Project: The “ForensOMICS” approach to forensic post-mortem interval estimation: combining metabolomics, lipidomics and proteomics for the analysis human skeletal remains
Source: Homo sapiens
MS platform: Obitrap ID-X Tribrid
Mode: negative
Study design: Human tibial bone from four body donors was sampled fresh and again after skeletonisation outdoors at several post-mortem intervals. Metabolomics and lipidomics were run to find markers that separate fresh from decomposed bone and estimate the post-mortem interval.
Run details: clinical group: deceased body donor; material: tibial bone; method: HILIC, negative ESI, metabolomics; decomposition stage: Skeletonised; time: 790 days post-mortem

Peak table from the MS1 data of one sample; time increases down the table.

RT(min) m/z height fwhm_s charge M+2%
2.92 366.279 3.0e4 6 - -
2.92 411.205 2.9e4 10 - -
2.92 616.522 2.9e4 4 - -
2.92 500.965 2.8e4 15 - -
2.92 363.266 2.3e4 4 - -
2.92 647.428 2.3e4 8 - -
2.93 605.403 1.0e5 5 1 13
2.93 356.305 5.1e4 5 1 -
2.93 479.318 5.0e4 6 1 -
2.93 496.971 4.8e4 15 - -
2.93 530.932 4.2e4 13 - -
2.93 496.373 4.1e4 5 - -
2.93 367.086 3.0e4 22 - -
2.93 581.426 3.0e4 6 - -
2.93 739.474 2.3e4 5 - -
2.94 546.944 3.6e4 14 - -
2.94 513.364 3.5e4 7 - -
2.94 417.284 2.9e4 9 - -
2.94 521.326 2.9e4 6 - -
2.94 534.925 2.3e4 18 - -
2.95 362.263 6.2e4 5 - -
2.95 498.968 4.8e4 15 - -
2.96 544.947 3.4e4 12 - -
2.97 387.201 6.3e4 4 - -
2.97 512.984 3.2e4 15 - -
2.97 369.172 2.9e4 5 - -
2.97 548.941 2.5e4 13 - -
2.97 1114.014 2.4e4 5 - -
2.97 441.160 2.3e4 16 - -
3.00 645.128 7.3e4 6 1 102
3.00 672.147 4.4e4 6 1 54
3.00 645.414 2.8e4 7 - -
3.00 403.262 2.3e4 5 - -
3.00 508.989 2.2e4 11 - -
3.01 730.327 6.0e4 24 - -
3.01 467.336 4.0e4 6 1 -
3.01 387.095 3.0e4 5 - -
3.01 501.145 2.7e4 25 - -
3.01 683.312 2.5e4 5 - -
3.01 576.428 2.4e4 5 - -
3.01 556.878 2.3e4 26 - -
3.02 772.374 7.7e4 15 1 35
3.03 579.461 2.6e4 11 1 -
3.05 385.331 1.1e5 15 - -
3.06 465.357 1.1e5 6 1 -
3.06 742.441 2.9e4 7 1 -
3.09 553.329 3.0e4 21 1 62
3.09 792.796 2.3e4 18 - -
3.09 635.409 2.2e4 6 - -
3.10 929.575 4.8e4 5 1 -
3.10 386.334 3.5e4 13 - -
3.10 440.887 3.2e4 13 - -
3.10 508.874 2.8e4 23 - -
3.10 724.809 2.7e4 20 - -
3.10 554.380 2.7e4 4 - -
3.11 464.313 4.5e4 5 1 -
3.11 731.329 3.4e4 25 - -
3.12 967.567 4.1e4 5 1 47
3.13 655.419 5.5e4 6 1 -
3.13 354.290 4.4e4 5 - -
3.13 994.586 2.6e4 4 1 -
3.13 452.373 2.5e4 5 - -
3.14 977.595 4.2e4 6 1 -
3.14 547.256 3.8e4 5 1 -
3.14 537.227 2.3e4 4 - -
3.15 650.866 4.7e4 22 - -
3.15 724.870 2.7e4 21 - -
3.15 445.220 2.6e4 22 - -
3.15 369.299 2.5e4 7 - -
3.16 459.346 1.2e5 8 1 -
3.16 493.334 5.8e4 5 1 -
3.16 437.268 2.8e4 6 - -
3.18 727.387 2.8e4 17 - -
3.19 445.258 9.1e4 24 - -
3.19 370.273 6.8e4 4 1 -
3.19 382.339 6.5e4 15 - -
3.19 385.294 3.4e4 4 - -
3.19 687.594 3.2e4 11 - -
3.20 540.371 2.8e4 9 - -
3.22 423.307 3.6e4 14 1 -
3.22 576.861 2.8e4 22 - -
3.22 688.597 2.6e4 8 - -
3.23 684.337 3.5e4 23 - -
3.23 575.466 2.4e4 12 1 -
3.24 418.131 2.5e4 24 - -
3.25 656.823 4.6e4 21 - -
3.27 467.408 3.3e4 7 - -
3.27 442.352 3.2e4 5 - -
3.27 521.325 3.0e4 8 - -
3.27 481.351 2.7e4 8 - -
3.27 402.979 2.2e4 3 - -
3.28 855.484 3.2e4 6 1 -
3.28 533.422 2.8e4 6 1 -
3.28 396.289 2.4e4 5 - -
3.28 635.303 2.3e4 5 - -
3.29 559.344 1.2e5 21 1 11
3.29 677.431 9.2e4 7 1 15
3.29 412.121 8.0e4 18 - -
3.29 517.298 5.0e4 17 - -
3.29 646.854 2.9e4 14 - -
3.30 396.216 7.9e4 6 1 -
3.31 588.428 4.7e4 8 1 -
3.32 730.826 2.7e4 18 - -
3.33 718.853 3.3e4 20 - -
3.34 380.861 2.8e4 28 - -
3.34 624.866 2.5e4 23 - -
3.35 697.407 3.0e4 11 - -
3.36 765.513 1.1e5 5 1 17
3.36 763.573 4.3e4 10 - -
3.36 469.127 3.7e4 10 - -
3.36 535.321 3.5e4 14 - -
3.37 617.353 1.0e5 9 1 -
3.37 494.358 7.8e4 9 - -
3.37 439.352 5.4e4 8 - -
3.37 479.372 5.4e4 7 1 -
3.37 686.428 3.9e4 9 - -
3.37 585.400 2.8e4 10 - -
3.37 377.243 2.5e4 28 - -
3.38 730.436 1.1e5 9 1 -
3.38 569.334 9.6e4 9 - -
3.38 648.368 9.3e4 9 1 41
3.38 676.390 6.5e4 9 - -
3.38 683.420 6.1e4 9 1 -
3.38 468.313 6.1e4 7 1 -
3.38 484.325 5.6e4 12 1 -
3.38 396.257 5.4e4 5 - -
3.38 606.322 5.0e4 9 - -
3.38 600.373 4.7e4 10 1 -
3.38 525.378 4.7e4 5 1 -
3.38 515.349 4.5e4 6 - -
3.38 411.268 4.4e4 7 1 39
3.38 557.455 4.3e4 14 1 -
3.38 692.537 4.2e4 8 1 -
3.38 542.368 3.9e4 5 1 -
3.38 644.381 3.2e4 9 - -
3.38 608.319 2.8e4 9 - -
3.38 501.145 2.7e4 7 - -
3.38 759.173 2.5e4 5 - -
3.38 923.434 2.4e4 5 - -
3.39 439.282 1.0e5 6 1 33
3.39 467.333 1.0e5 12 1 14
3.39 511.174 9.8e4 9 1 -
3.39 567.533 9.7e4 6 1 -
3.39 395.264 9.5e4 8 - -
3.39 641.374 7.6e4 11 1 27
3.39 633.340 7.4e4 10 1 -
3.39 729.623 6.4e4 7 - -
3.39 381.193 6.4e4 6 1 -
3.39 431.191 5.7e4 7 1 -
3.39 549.450 5.3e4 8 - -
3.39 592.295 5.2e4 5 1 -
3.39 773.485 4.8e4 7 1 -
3.39 422.111 4.4e4 8 - -
3.39 397.087 4.3e4 7 - -
3.39 617.182 4.3e4 7 - -
3.39 688.389 4.3e4 9 - -
3.39 586.324 4.0e4 7 1 -
3.39 757.592 4.0e4 5 1 -
3.39 447.346 3.8e4 7 1 -
3.39 753.156 3.5e4 8 - -
3.39 452.311 3.4e4 9 - -
3.39 987.614 3.4e4 5 1 -
3.39 404.289 3.1e4 7 - -
3.39 643.104 2.9e4 7 - -
3.39 708.524 2.8e4 7 - -
3.39 534.282 2.6e4 11 - -
3.39 1033.621 2.5e4 4 - -
3.39 846.708 2.5e4 8 - -
3.39 513.298 2.4e4 4 - -
3.39 517.259 2.3e4 6 - -
3.39 371.235 2.2e4 5 - -
3.40 438.287 6.0e4 8 - -
3.40 730.573 5.1e4 6 1 39
3.40 740.602 5.1e4 6 1 -
3.40 561.301 4.7e4 8 1 -
3.40 527.288 4.7e4 9 - -
3.40 753.461 4.0e4 7 1 -
3.40 764.576 3.8e4 8 - -
3.40 685.169 3.7e4 8 1 -
3.40 559.305 3.0e4 7 1 -
3.40 451.175 3.0e4 5 - -
3.40 642.105 2.8e4 7 - -
3.40 409.289 2.3e4 7 - -
3.40 584.396 7.9e4 8 - -
3.40 570.337 5.3e4 8 1 -
3.40 805.620 4.7e4 8 1 -
3.40 549.195 3.6e4 7 - -
3.40 607.324 2.8e4 9 - -
3.40 497.316 2.7e4 6 - -
3.40 402.162 2.5e4 4 - -
3.40 780.563 2.3e4 8 - -
3.41 636.529 5.0e4 5 1 -
3.41 583.213 3.8e4 9 - -
3.41 377.299 2.9e4 16 - -
3.42 675.387 1.1e5 12 - -
3.42 772.483 5.4e4 11 - -
3.42 641.104 5.1e4 7 - -
3.42 845.705 3.8e4 7 - -
3.42 510.388 3.8e4 7 - -
3.42 702.439 3.2e4 7 1 -
